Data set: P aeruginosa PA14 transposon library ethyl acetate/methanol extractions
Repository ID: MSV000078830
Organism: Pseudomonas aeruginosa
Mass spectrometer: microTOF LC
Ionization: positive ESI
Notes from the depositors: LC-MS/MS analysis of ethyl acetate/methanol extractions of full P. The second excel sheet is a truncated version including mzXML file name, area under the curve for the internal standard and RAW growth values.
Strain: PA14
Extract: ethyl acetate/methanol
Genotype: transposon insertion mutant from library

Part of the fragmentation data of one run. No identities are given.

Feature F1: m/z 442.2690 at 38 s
strong (>30%): 230.1167
medium (5-30%): 84.0444 133.0520 140.0729 147.0731 169.1336 170.1336 173.1314 181.0876 182.0839 184.1064 185.1622 200.1493 202.1160 203.1022 211.1477 213.0887 215.1417 216.1373 226.1206 227.0993 231.1099 233.0451 244.1317 258.0879 310.1631 327.1608 336.0750 341.1805
weak (<5%): 86.0973 124.0915 141.1108 167.0833 178.0554 242.1822 324.1151

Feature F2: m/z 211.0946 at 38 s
strong (>30%): 168.0708 183.0931 196.0634
medium (5-30%): 86.0960 95.0590 118.0534 146.0599 156.9716 167.0577 169.0746 184.0934 186.0879 197.0658 209.1102
weak (<5%): 98.0589 181.0790

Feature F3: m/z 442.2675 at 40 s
strong (>30%): 185.1655 230.1117
medium (5-30%): 70.0656 71.0668 130.0903 136.0902 140.0726 147.0745 148.0610 157.0948 169.1365 173.1221 177.1456 182.1001 183.1488 184.1082 185.0930 186.1617 211.1424 212.1062 213.1038 215.1416 225.1236 228.1270 229.1560 231.1159 237.1779 244.1301 265.9794 269.1176 272.1033 280.8814 302.0984 326.2105 329.1912 352.4038

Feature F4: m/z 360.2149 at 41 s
strong (>30%): 86.0956 147.0753 244.1286
medium (5-30%): 70.0656 72.0860 84.0381 129.0980 130.0512 132.0973 136.0501 142.0506 148.0640 154.1012 157.0826 173.1053 179.1107 181.0438 185.0537 185.1649 196.1223 206.1008 209.0947 211.1381 213.1227 215.0950 227.0998 229.1391 245.1339 247.1393 249.0334 257.0738 282.1113 311.2064 317.0469 325.0872
weak (<5%): 147.9197

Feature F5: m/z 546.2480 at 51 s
strong (>30%): 235.0896 332.1480
medium (5-30%): 70.0657 128.0918 157.1147 167.0789 172.0505 185.1008 187.1069 188.1099 195.0973 213.0862 215.1388 227.0600 227.1368 229.1393 230.1184 245.0764 247.1362 253.1241 267.1453 268.1255 270.0913 297.1396 314.1530 333.1454 334.1484 339.1186 344.1355 373.1747 390.1966 404.2335 414.2003 425.1162 431.2095 445.2193

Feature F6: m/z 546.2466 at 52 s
strong (>30%): 185.0938 332.1435
medium (5-30%): 72.0807 119.0872 125.0728 157.0909 158.0991 187.1079 190.9707 200.0518 202.1172 207.0722 212.1012 213.1235 215.1418 215.2504 216.1094 217.0797 222.1026 229.1491 233.1319 235.0953 237.0802 244.1195 284.1281 302.1212 314.1140 317.1836 326.1343 331.1492 333.1537 342.1303 367.0560 423.5015 429.1421 501.2409

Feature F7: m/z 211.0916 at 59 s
strong (>30%): 168.0714 183.0906 196.0636 211.0876
medium (5-30%): 93.0557 98.0584 110.0758 114.0975 120.9724 122.9786 140.0445 141.0571 147.0468 154.0695 167.0787 169.0781 179.0470 180.0331 182.0795 187.9785 197.0688 209.0946
weak (<5%): 116.9818

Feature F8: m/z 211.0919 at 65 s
strong (>30%): 168.0676 196.0619
medium (5-30%): 107.0477 130.0686 140.0446 141.9671 154.0696 166.0670 169.0786 175.9938 183.0897 185.0885 197.0677
weak (<5%): 117.0578 120.0907 138.1278 182.0688 184.0970 193.0726 198.0821 203.0286

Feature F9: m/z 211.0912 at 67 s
strong (>30%): 168.0677 211.0878
medium (5-30%): 169.0704 179.0597 182.0832 183.0924 184.0927 196.0636
weak (<5%): 70.9541 117.0578 118.0668 120.9795 155.1555 158.9738 166.0506 167.0624 181.0782 186.9838 192.0732 193.0773 194.8659 197.0755

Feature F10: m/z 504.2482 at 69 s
strong (>30%): 244.1297
medium (5-30%): 117.9632 130.0471 147.0838 166.0838 188.1046 215.1385 216.0463 227.1046 233.1355 245.1267 257.0745 259.0918 261.1169 268.1782 275.1750 292.1346 313.1104 334.1490 344.1853 372.1664 389.0524 391.1800 394.0975 407.1999
weak (<5%): 187.1096

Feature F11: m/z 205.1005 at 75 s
strong (>30%): 118.0654 143.0729 144.0789 146.0589
medium (5-30%): 91.0540 115.0554 117.0603 119.0699 130.0645 132.0799 142.0657 147.0620 159.0897 160.0887 170.0596 171.0665 188.0722
weak (<5%): 103.0496 104.0485 105.0456 116.0605 127.0603 128.0482 131.0694 174.9803

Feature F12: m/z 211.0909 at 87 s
strong (>30%): 168.0672 183.0898
medium (5-30%): 64.9553 100.9192 154.0694 169.0612 179.0509 181.0865 182.9181 193.0771 196.0632 209.1221
weak (<5%): 138.1276

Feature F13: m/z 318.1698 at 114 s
strong (>30%): 227.1199 300.1739
medium (5-30%): 70.0656 84.0853 110.0692 116.0719 118.0682 120.0791 125.0726 127.0909 144.0429 147.1087 151.0953 152.0744 153.0270 153.1006 155.1156 163.0742 173.1277 174.1300 176.0699 181.0978 185.0711 201.1258 203.1253 204.1563 216.0855 228.1176 231.1019 244.1745 254.1390 255.1135 256.1141 269.0863 283.1078 301.1666

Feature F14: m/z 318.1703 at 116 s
strong (>30%): 227.1202 300.1711
medium (5-30%): 70.0653 84.0809 86.0941 120.0809 125.0731 136.0801 147.1137 153.1023 154.1015 173.1327 181.0999 182.0605 203.1210 217.1337 226.1551 228.1174 244.1660 245.1656 254.1292 255.1089 256.1201 282.1643 283.1425 286.1733 301.1729 311.1396
weak (<5%): 113.0721 126.0626 129.1057 130.0807 160.0735 184.1089 229.1164 302.1743

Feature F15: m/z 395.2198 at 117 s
strong (>30%): 110.0705 155.0972 249.0968 266.1279
medium (5-30%): 70.0634 95.0463 98.0587 101.0796 111.0882 142.0737 166.0591 175.0905 176.0823 181.1030 182.1009 183.1170 195.1421 197.1245 204.1294 209.1320 211.1463 217.1164 220.1219 222.1123 230.1055 235.1190 238.1317 245.1366 250.1132 262.1375 280.1602 308.1594 328.1388 346.1480 347.1877 363.1832

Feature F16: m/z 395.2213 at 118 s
strong (>30%): 110.0733 155.0947 217.1196 249.0997 266.1284
medium (5-30%): 70.0645 86.0981 123.0595 156.0973 168.0970 171.1072 176.0814 178.1314 180.1191 181.0956 183.1423 195.1153 199.1085 207.1106 208.1131 209.0883 211.1404 218.1240 221.1025 233.1028 235.1179 244.1659 246.1355 248.1123 250.0984 267.1305 300.1414 328.1337 345.1704 346.1580 363.1765

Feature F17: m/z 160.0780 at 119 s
strong (>30%): 160.0753
medium (5-30%): 117.0601
weak (<5%): 74.0145 77.0407 80.0550 89.0421 90.0433 91.0501 92.0503 105.0655 115.0530 116.0464 118.0653 129.0459 130.0705 132.0769 142.0661 144.0482 145.0538 158.0546

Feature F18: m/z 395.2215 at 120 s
strong (>30%): 110.0714 155.0927 217.1185 249.0984 266.1255
medium (5-30%): 86.0957 101.0731 120.0839 123.0565 166.0589 169.0124 176.0842 181.0925 183.1457 186.0759 207.1126 211.1418 218.1247 221.1004 225.1360 235.1216 245.1114 248.1103 250.1011 267.1280 272.1484 276.1800 286.1298 300.1412 314.1683 322.1847 328.1428 334.1819 345.1618 346.1545 363.1772

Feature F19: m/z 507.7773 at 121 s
strong (>30%): 211.1412 213.1269 217.1188 237.1161 266.1290 314.1730 328.1893 363.1812 474.2080
medium (5-30%): 130.0542 138.0904 155.0896 171.1034 181.1028 191.0833 199.1063 216.1411 224.1209 245.1252 249.0882 265.1177 296.1631 300.1508 315.1752 316.1853 318.1521 328.6953 339.2079 344.1729 345.1674 346.1535 391.1724 446.2186 448.2780 476.2532 491.2336

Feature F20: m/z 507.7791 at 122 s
strong (>30%): 217.1192 266.1240 314.1707 345.1692 474.2106
medium (5-30%): 70.0656 101.0717 110.0716 155.0920 180.1141 181.0950 183.1543 191.0820 195.1119 199.1097 208.1086 209.0985 218.1236 223.1216 235.1211 237.1200 238.1300 246.1221 249.0994 300.1463 315.1743 327.1630 328.1776 339.2050 346.1516 363.1782 364.1817 446.2174 473.2259 475.2184 491.2363

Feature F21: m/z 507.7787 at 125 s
strong (>30%): 213.1235 217.1166 300.1432 314.1705 328.1453 345.1693 346.1502 363.1799 474.2103
medium (5-30%): 70.0656 155.0916 180.1158 181.0982 183.1501 197.1298 199.1030 201.1259 207.1196 209.0912 218.1237 235.1262 244.1370 246.1251 249.0989 266.1282 287.1279 302.1624 305.1196 315.1674 328.6891 335.6880 369.2203 456.1937 458.2513 473.2232 476.2540

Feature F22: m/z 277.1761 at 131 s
strong (>30%): 70.0655 84.0448 86.0975 169.1326 183.1498 211.1453 227.1044 244.1306
medium (5-30%): 85.0463 98.0599 100.0760 130.0504 137.0706 147.0763 151.1238 165.1373 167.1431 170.1368 181.1298 184.1523 193.1331 197.1276 198.1307 209.1504 212.1440 245.1303 264.2032 265.2029
weak (<5%): 101.0731 102.0495 112.0914 180.1170 196.1494 200.1149 243.0252 275.0328

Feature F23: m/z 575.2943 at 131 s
strong (>30%): 217.1336 226.1190 244.1272 245.1263 331.1628 428.2127
medium (5-30%): 120.0828 139.9995 157.0669 184.1575 187.0759 189.1390 195.1098 198.1232 213.1286 216.0982 218.1368 223.1488 227.1745 230.1117 234.1269 246.1317 251.1472 314.1442 323.1694 332.1606 348.1933 412.1949 423.2260 429.2207 430.2138 431.2230 447.2541 530.3058 534.1138 559.2710

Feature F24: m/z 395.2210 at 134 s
strong (>30%): 70.0657 110.0712 155.0936 229.1542 249.0930 266.1209
medium (5-30%): 86.0911 113.0720 121.0918 123.0525 149.0869 168.1022 175.0904 181.1028 183.1495 215.1439 217.1148 218.1121 242.0524 248.1161 252.1317 261.1166 262.0547 267.1349 279.1297 289.1135 294.1204 306.1228 314.1751 322.1936 328.1419 329.0647 331.1492 339.2063 352.1401 356.1718

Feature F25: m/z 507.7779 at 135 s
strong (>30%): 217.1210 244.1634 266.1198 314.1701 363.1797 474.2151
medium (5-30%): 86.0958 98.0586 110.0732 120.0812 155.0842 181.0968 191.0894 199.1133 201.1052 208.1069 211.1366 213.1236 218.1153 219.1176 226.1236 229.1521 235.1172 237.1245 246.1225 267.1210 312.1978 315.1777 321.2035 327.1574 345.1715 346.1541 347.1578 351.1995 373.2119 473.2182

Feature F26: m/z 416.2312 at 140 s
strong (>30%): 127.0872 145.0458 155.0807 159.0710 202.1083 216.1252
medium (5-30%): 115.0353 120.0839 123.1232 162.0672 183.0828 203.1105 211.1439 214.1209 215.9529 217.1251 218.1220 228.1249 244.1645 245.1270 263.1399 274.1474 301.1146 302.1441 304.9092 392.2248
weak (<5%): 84.0794 96.0433 102.0884 121.0876 156.0923 167.1206 194.1287 199.1842 212.1431 373.2128

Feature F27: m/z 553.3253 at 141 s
strong (>30%): 212.1050 229.1564 230.1180 325.1852
medium (5-30%): 147.0794 181.0986 183.1516 184.1122 195.0779 211.1443 213.1090 214.1192 217.1163 227.1002 231.1266 239.1395 244.1276 245.1302 267.1359 308.1624 309.1479 326.1826 342.2379 343.1982 377.2176 405.2223 422.2349 440.2482 441.2564
weak (<5%): 86.0902 185.0946 264.1278 266.0746 292.1418 327.2076 354.1671

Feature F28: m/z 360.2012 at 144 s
strong (>30%): 70.0665 229.1560
medium (5-30%): 80.0495 86.0982 104.0514 120.0835 121.0851 137.0368 141.1108 145.0447 147.1171 154.0148 164.0777 166.0841 168.0614 179.0945 181.1046 183.1451 190.0826 201.1267 211.1004 215.1481 217.1199 218.1033 220.1413 230.1600 241.0823 243.1253 252.1423 260.1295 286.1200 298.1688 312.1417 326.1673 330.0839 357.1719

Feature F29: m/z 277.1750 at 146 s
strong (>30%): 70.0650 86.0982 125.0708 167.0815 195.0816 212.1052 239.1363
medium (5-30%): 69.0693 81.0332 87.0982 110.0294 115.0848 124.0415 138.0907 139.0838 154.1174 164.0692 168.1050 171.0156 183.1488 184.1137 191.1207 194.0929 196.0736 204.0749 211.1480 213.1118 218.1688 220.1442 229.1533 232.1211 234.1610 238.1578 248.1540 263.1346 275.0295

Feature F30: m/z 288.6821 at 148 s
strong (>30%): 110.0726 178.1338 223.1560
medium (5-30%): 70.0641 71.0616 83.0585 95.0599 111.0742 116.0644 167.1039 172.1093 179.1368 180.1534 184.1535 189.0555 202.1037 206.1260 209.1413 211.0537 224.1573 251.1605 252.1519 255.1160 271.0797
weak (<5%): 86.0958 123.0567 145.0598 165.0258 181.1043 182.0061 183.1429 190.1262 205.1598 217.0780 217.1496 235.1217

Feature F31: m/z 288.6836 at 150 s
strong (>30%): 110.0725 178.1341 223.1573
medium (5-30%): 70.0630 83.0610 86.0959 93.0437 111.0751 116.0724 122.0774 179.1400 181.1080 202.1177 224.1575 234.1256 251.1531
weak (<5%): 95.0571 107.0611 108.0659 138.0636 141.1106 151.0899 153.1063 154.0700 158.0753 161.1044 162.0995 164.0775 183.1516 191.1384 206.1253 207.0083 222.2645 225.1627 246.1390 257.1870

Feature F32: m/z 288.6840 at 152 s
strong (>30%): 110.0727 178.1349 223.1564
medium (5-30%): 70.0639 83.0603 86.0959 93.0453 95.0615 116.0717 179.1343 206.1281 224.1579 234.1199 251.1526 252.1499
weak (<5%): 81.0637 96.0690 97.9200 107.0632 111.0718 114.0571 123.0558 136.0907 137.0889 138.0718 147.0937 150.0381 155.0924 166.0593 168.0695 171.0074 186.0828 192.1199 218.1313 227.7526 264.1022

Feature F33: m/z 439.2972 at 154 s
strong (>30%): 183.1513 211.1468
medium (5-30%): 70.0648 86.0965 116.0718 184.1541 212.1489 229.1554 326.2086
weak (<5%): 255.1738 324.2298

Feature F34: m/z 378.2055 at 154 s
strong (>30%): 120.0821 229.1560
medium (5-30%): 70.0635 120.1399 183.1277 184.1103 193.1350 201.1236 230.1535 245.1324
weak (<5%): 110.0695 115.0598 121.0811 124.1196 141.0895 146.0838 157.0591 185.1669 194.1284 210.0918 211.1463 213.0679 218.1216 227.1563 228.1180 250.1518 267.1248 269.0869 275.0692 279.1116 281.1493 316.1373 328.6604 331.1031 332.1942 334.1838

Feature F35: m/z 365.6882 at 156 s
strong (>30%): 147.1138 167.0827 217.1352 244.1665
medium (5-30%): 70.0657 104.0487 116.0669 120.0838 121.0847 124.0768 125.0728 129.0999 130.0905 136.0755 139.0508 158.0669 168.0856 169.0870 186.1220 191.0638 195.0846 198.0643 206.1101 209.1067 211.0905 226.1580 227.1008 245.1672 292.1232 298.1237 303.1412 306.0112 324.1229 327.7362 328.1748 356.1355

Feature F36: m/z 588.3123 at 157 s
strong (>30%): 217.1340 227.1027 344.1817
medium (5-30%): 70.0681 147.0755 183.1471 185.1651 199.1116 229.1195 245.1270 247.1308 263.1512 286.1558 326.1712 345.1880 374.1689 386.1654 437.1996 491.2508 492.2532
weak (<5%): 115.0870 120.0838 128.0918 165.0583 212.1051 246.1236 249.0840 293.1591 301.1580 317.1380 346.1808 381.0719 471.2210 473.3004 541.2523 567.3015

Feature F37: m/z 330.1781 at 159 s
strong (>30%): 70.0652 72.0805 141.1050 169.0962 217.1347 270.1626 298.1585
medium (5-30%): 84.0474 87.0566 98.0587 102.0560 120.0807 123.0921 132.0830 139.0961 145.0445 145.1059 147.0806 183.1113 199.1198 202.1134 209.0952 218.1369 225.1383 227.1030 229.1172 230.1538 236.0805 238.1613 245.1257 246.1488 256.0127 271.1597 299.1639 304.1746 308.1450

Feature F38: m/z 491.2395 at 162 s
strong (>30%): 104.0506 181.0955 201.1029 217.1347 229.1084 245.1325 263.1418 376.1662
medium (5-30%): 70.0658 84.0792 116.0748 120.0803 134.0681 137.0737 167.0774 173.1056 174.1302 199.1109 216.1272 218.1351 244.1268 258.1381 262.0856 301.1288 319.1846 344.1729 345.1906 357.1588 358.1850 360.1980 375.1846 377.1750 380.1145 436.1609 444.1005 459.6855

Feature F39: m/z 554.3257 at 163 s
strong (>30%): 229.1534 263.1397 326.2094 360.1909
medium (5-30%): 70.0601 151.1250 155.0798 162.0424 167.1142 169.1324 171.1466 183.1518 199.1445 200.1372 201.1384 211.1440 213.1217 217.1022 230.1533 244.1257 261.1165 271.1294 285.1388 296.1242 322.6673 339.1187 342.2482 353.7579 394.6666 418.1404 427.2217 439.2002 453.1763 470.2547 477.1773 552.2712

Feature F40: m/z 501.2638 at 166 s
strong (>30%): 155.0825 183.1529 213.0879 230.1127 261.1218 337.2239
medium (5-30%): 70.0644 86.0977 120.0841 127.0899 136.0771 156.0862 195.1112 212.1011 217.1356 224.1405 231.1165 232.1115 233.1277 240.1729 245.1290 252.1339 266.1051 269.1708 290.1445 302.1485 303.2042 318.1421 329.1906 365.2245 387.1982 390.1758 391.1802 408.2007 422.1129 468.2622
